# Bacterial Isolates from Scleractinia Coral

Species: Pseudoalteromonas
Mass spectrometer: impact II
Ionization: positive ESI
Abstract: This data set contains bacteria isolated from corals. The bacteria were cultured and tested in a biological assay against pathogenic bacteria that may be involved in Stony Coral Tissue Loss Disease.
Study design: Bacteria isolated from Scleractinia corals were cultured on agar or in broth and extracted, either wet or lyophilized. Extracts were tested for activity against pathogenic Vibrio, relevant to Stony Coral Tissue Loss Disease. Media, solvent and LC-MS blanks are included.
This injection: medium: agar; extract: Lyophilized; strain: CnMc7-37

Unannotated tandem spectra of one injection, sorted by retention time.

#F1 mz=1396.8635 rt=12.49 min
466.2926, 100.00% | 931.5760, 15.38% | 1396.8607, 13.62% | 325.2739, 8.79% | 448.2824, 7.03%

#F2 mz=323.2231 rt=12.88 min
221.1539, 100.00% | 137.0599, 10.13% | 94.0656, 5.58%

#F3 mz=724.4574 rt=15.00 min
273.1888, 100.00% | 724.4566, 35.16% | 583.4382, 11.77% | 245.1950, 5.23%

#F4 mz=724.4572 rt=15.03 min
273.1888, 100.00% | 724.4583, 34.08% | 583.4385, 12.90%

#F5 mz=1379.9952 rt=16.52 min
549.4875, 100.00% | 1380.0043, 47.78% | 690.5063, 10.08% | 523.4728, 4.83%

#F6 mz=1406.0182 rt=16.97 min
1406.0204, 100.00% | 549.4881, 95.61% | 575.5031, 93.07% | 690.5048, 9.14% | 280.2637, 5.40%

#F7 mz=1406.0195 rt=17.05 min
549.4877, 100.00% | 1406.0189, 95.41% | 575.5035, 89.21% | 716.5194, 11.03% | 280.2628, 4.70%

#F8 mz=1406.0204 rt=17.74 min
575.5035, 100.00% | 549.4882, 99.61% | 1406.0200, 92.63% | 716.5220, 10.25% | 280.2638, 5.41%

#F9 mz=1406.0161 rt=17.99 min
575.5040, 100.00% | 549.4879, 99.17% | 1406.0190, 88.96% | 716.5219, 11.60% | 280.2639, 5.38%

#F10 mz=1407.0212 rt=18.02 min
549.4871, 100.00% | 575.5027, 99.85% | 716.5223, 11.37% | 280.2629, 4.52%

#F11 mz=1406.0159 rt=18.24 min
575.5032, 100.00% | 549.4875, 91.94% | 1406.0203, 83.84% | 690.5056, 10.00%

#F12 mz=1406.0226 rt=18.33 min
575.5029, 100.00% | 1406.0156, 96.58% | 549.4876, 88.87% | 690.5067, 8.23% | 280.2640, 5.48%

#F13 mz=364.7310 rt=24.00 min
136.9311, 100.00% | 192.9574, 36.30% | 172.9527, 12.81% | 311.1922, 4.76%

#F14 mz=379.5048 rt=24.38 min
115.9593, 100.00% | 74.9326, 30.44% | 133.9698, 17.87% | 293.1207, 13.72% | 335.1666, 10.66% | 295.1366, 10.49% | 337.1811, 7.81% | 247.9338, 7.67% | 313.1485, 7.59% | 165.0373, 6.88% | 213.9568, 6.51% | 229.9232, 6.26% | 311.1314, 5.93% | 355.1932, 5.06% | 140.9995, 4.61%
